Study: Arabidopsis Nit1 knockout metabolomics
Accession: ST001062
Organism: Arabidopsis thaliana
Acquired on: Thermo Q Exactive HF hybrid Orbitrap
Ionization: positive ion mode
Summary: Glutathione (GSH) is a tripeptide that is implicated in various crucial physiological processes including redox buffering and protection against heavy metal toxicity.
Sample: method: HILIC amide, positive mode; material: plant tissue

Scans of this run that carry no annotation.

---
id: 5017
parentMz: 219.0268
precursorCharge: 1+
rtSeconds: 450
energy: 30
mz_values: [65.0478,130.0499,156.1020,184.0972,219.0271]
intensity_values: [14,83,17,71,100]

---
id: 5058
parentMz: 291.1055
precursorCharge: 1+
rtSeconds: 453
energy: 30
mz_values: [291.0292,291.0442,291.1053,291.1820]
intensity_values: [1,1,100,1]

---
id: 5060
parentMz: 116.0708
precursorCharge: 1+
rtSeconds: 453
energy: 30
mz_values: [70.0653,116.0708]
intensity_values: [100,28]

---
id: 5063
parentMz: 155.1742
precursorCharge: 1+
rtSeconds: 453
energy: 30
mz_values: [87.0442,155.1742]
intensity_values: [36,100]

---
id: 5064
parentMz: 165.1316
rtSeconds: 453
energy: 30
mz_values: [85.0286,103.0391,105.1103,123.0441,165.1315]
intensity_values: [2,14,3,2,100]

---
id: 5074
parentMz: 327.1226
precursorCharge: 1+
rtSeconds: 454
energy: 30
mz_values: [70.0653,116.0708,212.0591,327.1222]
intensity_values: [15,100,40,3]

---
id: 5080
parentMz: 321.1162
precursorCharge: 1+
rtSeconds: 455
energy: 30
mz_values: [158.0612,321.1158]
intensity_values: [1,100]

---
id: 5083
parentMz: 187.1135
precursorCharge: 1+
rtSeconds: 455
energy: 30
mz_values: [125.0211,187.1134]
intensity_values: [100,39]

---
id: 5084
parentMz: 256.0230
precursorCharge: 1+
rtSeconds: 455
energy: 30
mz_values: [152.9595,256.0229]
intensity_values: [100,10]

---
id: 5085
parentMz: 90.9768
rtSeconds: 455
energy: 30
mz_values: [62.9817,63.0082,73.8763]
intensity_values: [100,75,82]

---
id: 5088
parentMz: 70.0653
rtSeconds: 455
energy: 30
mz_values: [68.0496,70.0653]
intensity_values: [2,100]

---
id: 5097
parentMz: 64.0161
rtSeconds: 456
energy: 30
mz_values: [53.4284,54.5710]
intensity_values: [100,96]

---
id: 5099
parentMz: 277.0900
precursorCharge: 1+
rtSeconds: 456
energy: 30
mz_values: [133.0508,277.0897]
intensity_values: [1,100]

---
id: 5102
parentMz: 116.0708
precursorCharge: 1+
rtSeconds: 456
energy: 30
mz_values: [70.0653,116.0708]
intensity_values: [100,25]

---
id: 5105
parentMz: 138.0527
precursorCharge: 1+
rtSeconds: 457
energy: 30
mz_values: [125.9585,138.0533]
intensity_values: [16,100]

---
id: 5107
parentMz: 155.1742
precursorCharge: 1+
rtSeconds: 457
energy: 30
mz_values: [87.0442,155.1741]
intensity_values: [35,100]

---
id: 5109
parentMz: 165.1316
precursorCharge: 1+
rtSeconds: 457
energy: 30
mz_values: [85.0285,103.0391,105.1103,165.1315]
intensity_values: [2,15,4,100]

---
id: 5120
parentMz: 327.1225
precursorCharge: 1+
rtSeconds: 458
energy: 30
mz_values: [70.0653,116.0707,212.0589,327.1220]
intensity_values: [16,100,38,3]

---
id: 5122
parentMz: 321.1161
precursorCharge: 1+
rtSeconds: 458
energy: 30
mz_values: [80.2750,321.1157]
intensity_values: [1,100]

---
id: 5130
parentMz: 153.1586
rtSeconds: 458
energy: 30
mz_values: [85.0286,153.1585]
intensity_values: [13,100]

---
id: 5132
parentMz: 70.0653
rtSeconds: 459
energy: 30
mz_values: [68.0496,70.0653]
intensity_values: [2,100]

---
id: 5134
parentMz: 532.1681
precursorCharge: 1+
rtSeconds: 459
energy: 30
mz_values: [130.9776,234.0410,321.1159]
intensity_values: [7,33,100]

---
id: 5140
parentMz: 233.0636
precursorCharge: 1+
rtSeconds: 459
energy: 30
mz_values: [86.0965,130.0503,215.0529,233.0636]
intensity_values: [1,1,1,100]

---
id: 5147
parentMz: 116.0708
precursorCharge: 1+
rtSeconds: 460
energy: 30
mz_values: [70.0653,116.0708]
intensity_values: [100,25]

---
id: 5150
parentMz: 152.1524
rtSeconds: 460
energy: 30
mz_values: [152.0382,152.1523,152.1744,152.1817]
intensity_values: [1,100,1,1]

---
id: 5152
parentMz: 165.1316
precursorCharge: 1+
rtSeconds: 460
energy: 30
mz_values: [85.0286,103.0392,105.1103,165.1316]
intensity_values: [2,15,4,100]

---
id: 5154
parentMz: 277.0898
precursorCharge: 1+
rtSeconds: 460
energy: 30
mz_values: [277.0186,277.0897,277.1613]
intensity_values: [1,100,1]

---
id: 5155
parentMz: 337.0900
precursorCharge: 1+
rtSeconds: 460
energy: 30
mz_values: [337.0900]
intensity_values: [100]

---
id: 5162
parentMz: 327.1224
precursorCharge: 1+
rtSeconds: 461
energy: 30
mz_values: [70.0653,116.0708,212.0590,327.1208]
intensity_values: [16,100,40,4]

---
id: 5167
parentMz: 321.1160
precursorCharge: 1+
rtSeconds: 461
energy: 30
mz_values: [321.1158]
intensity_values: [100]

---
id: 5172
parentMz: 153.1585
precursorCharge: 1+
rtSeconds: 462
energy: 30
mz_values: [66.1156,68.1296,153.1586]
intensity_values: [22,16,100]

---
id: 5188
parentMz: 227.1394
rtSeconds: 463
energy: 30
mz_values: [84.0809,227.1392]
intensity_values: [100,50]

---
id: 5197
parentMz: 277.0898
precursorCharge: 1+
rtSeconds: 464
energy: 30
mz_values: [277.0176,277.0897,277.1464]
intensity_values: [1,100,1]

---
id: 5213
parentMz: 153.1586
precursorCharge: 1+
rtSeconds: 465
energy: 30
mz_values: [66.1156,68.1297,153.1586]
intensity_values: [20,15,100]

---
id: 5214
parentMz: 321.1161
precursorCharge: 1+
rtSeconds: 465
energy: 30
mz_values: [267.1340,321.1158]
intensity_values: [1,100]

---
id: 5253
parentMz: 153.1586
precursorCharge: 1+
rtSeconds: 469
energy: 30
mz_values: [153.0662,153.1027,153.1286,153.1585]
intensity_values: [1,1,1,100]

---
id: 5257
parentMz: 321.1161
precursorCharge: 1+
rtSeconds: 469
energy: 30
mz_values: [321.0268,321.1158,321.1870,321.2056]
intensity_values: [1,100,1,1]

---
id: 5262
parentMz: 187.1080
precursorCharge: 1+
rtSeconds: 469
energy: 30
mz_values: [70.0653,187.1080]
intensity_values: [100,33]

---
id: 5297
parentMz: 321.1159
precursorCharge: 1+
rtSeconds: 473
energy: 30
mz_values: [321.0270,321.1157,321.2040]
intensity_values: [1,100,1]

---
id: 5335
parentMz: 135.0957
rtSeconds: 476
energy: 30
mz_values: [90.0742,93.0739,117.0851,135.0957]
intensity_values: [4,100,3,74]

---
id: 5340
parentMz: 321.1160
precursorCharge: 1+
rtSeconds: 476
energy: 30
mz_values: [321.1158,321.2040]
intensity_values: [100,1]

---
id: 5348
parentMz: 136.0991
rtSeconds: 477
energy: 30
mz_values: [91.0777,93.0739,94.0772,118.0884,136.1003]
intensity_values: [4,63,100,3,90]

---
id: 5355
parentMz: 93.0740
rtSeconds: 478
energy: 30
mz_values: [67.2218,93.0740]
intensity_values: [4,100]

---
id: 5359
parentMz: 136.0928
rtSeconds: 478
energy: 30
mz_values: [93.0740,94.0772,118.0891]
intensity_values: [59,100,3]

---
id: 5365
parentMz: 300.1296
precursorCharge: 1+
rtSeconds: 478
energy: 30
mz_values: [90.0551]
intensity_values: [100]

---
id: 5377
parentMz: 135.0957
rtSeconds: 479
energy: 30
mz_values: [93.0739,117.0854,135.0957]
intensity_values: [100,4,72]

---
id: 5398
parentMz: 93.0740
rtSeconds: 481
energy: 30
mz_values: [63.0669,85.9333,91.4658,93.0740]
intensity_values: [14,13,14,100]

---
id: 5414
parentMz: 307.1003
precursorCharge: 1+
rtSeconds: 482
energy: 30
mz_values: [307.0179,307.0340,307.1001,307.1844]
intensity_values: [1,1,100,1]

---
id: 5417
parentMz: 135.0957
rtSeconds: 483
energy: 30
mz_values: [93.0739,135.0957]
intensity_values: [100,75]

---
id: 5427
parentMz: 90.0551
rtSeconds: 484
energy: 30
mz_values: [53.9926,90.0551]
intensity_values: [13,100]

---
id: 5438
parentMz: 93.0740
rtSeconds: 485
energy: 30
mz_values: [56.0642,62.0799,62.9395,93.0742]
intensity_values: [14,13,17,100]

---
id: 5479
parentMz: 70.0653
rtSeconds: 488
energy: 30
mz_values: [68.0497,70.0653]
intensity_values: [2,100]

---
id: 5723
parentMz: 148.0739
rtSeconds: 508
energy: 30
mz_values: [84.0445,85.0478,102.0744,131.0538]
intensity_values: [34,86,8,100]

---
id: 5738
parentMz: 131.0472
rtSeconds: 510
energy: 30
mz_values: [84.0445,85.0478,86.0318,103.0584]
intensity_values: [30,100,5,3]

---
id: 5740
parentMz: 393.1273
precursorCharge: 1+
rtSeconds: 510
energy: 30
mz_values: [84.0445,101.0709,130.0500,147.0766]
intensity_values: [16,4,67,100]

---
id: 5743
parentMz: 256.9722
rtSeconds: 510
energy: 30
mz_values: [104.1068,114.0551,124.0397,125.0431,155.0817,156.0847,216.0803]
intensity_values: [39,32,33,43,42,42,100]

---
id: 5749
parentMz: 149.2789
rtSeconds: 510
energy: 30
mz_values: [84.0446,85.0478,86.0485,132.0547]
intensity_values: [74,8,31,100]

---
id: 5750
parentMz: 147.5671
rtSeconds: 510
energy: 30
mz_values: [84.0445,85.0476,130.0501,131.0533]
intensity_values: [100,10,74,7]

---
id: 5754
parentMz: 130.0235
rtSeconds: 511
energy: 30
mz_values: [84.0445,85.0285,102.0551]
intensity_values: [100,6,3]

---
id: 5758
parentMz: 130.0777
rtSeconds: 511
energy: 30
mz_values: [84.0445,85.0285,102.0551]
intensity_values: [100,6,3]
